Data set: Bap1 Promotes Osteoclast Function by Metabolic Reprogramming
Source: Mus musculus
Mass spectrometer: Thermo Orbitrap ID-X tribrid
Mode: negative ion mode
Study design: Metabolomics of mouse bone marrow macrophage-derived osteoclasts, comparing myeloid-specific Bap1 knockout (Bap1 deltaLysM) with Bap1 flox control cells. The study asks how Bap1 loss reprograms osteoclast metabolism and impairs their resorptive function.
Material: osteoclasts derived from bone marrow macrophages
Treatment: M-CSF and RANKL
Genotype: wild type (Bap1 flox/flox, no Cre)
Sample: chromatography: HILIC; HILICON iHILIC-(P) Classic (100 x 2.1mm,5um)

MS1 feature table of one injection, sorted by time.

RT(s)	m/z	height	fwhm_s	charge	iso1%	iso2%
57	95.980	3.4e4	55	-	-	-
57	183.139	3.0e4	8	-	-	-
57	243.172	2.9e4	7	-	-	-
57	210.034	2.5e4	5	-	-	-
57	215.093	2.4e4	22	-	-	-
57	348.192	2.4e4	7	-	-	-
57	175.098	1.4e4	8	-	-	-
59	522.284	3.5e4	7	-	-	-
59	145.087	2.8e4	10	-	-	-
59	571.289	2.7e4	8	-	-	-
59	344.219	2.6e4	8	-	-	-
59	127.015	2.4e4	10	-	-	-
59	148.040	1.4e4	47	-	-	-
59	141.092	1.4e4	12	-	-	-
59	199.061	1.3e4	7	-	-	-
61	314.172	3.3e4	8	-	-	-
61	775.549	3.0e4	5	-	-	-
61	776.556	2.8e4	7	-	-	-
61	137.024	2.1e4	7	-	-	-
61	199.098	2.0e4	8	-	-	-
61	93.035	1.8e4	8	-	-	-
61	201.077	1.8e4	12	-	-	-
61	385.246	1.8e4	7	-	-	-
61	404.150	1.6e4	7	-	-	-
61	320.161	1.5e4	13	-	-	-
61	164.035	1.2e4	15	-	-	-
62	229.156	4.0e4	7	-	-	-
62	762.510	3.9e4	7	-	-	-
62	149.061	3.9e4	7	-	-	-
62	766.529	3.5e4	13	-	-	-
62	131.071	3.3e4	10	-	-	-
62	173.082	3.0e4	18	-	-	-
62	738.508	2.5e4	7	-	-	-
62	206.082	2.3e4	7	-	-	-
62	203.092	2.0e4	18	-	-	-
62	415.220	1.6e4	10	-	-	-
62	110.025	1.6e4	12	-	-	-
62	187.061	8.7e3	12	-	-	-
62	245.103	7.3e3	20	-	-	-
64	329.047	3.9e4	5	-	-	-
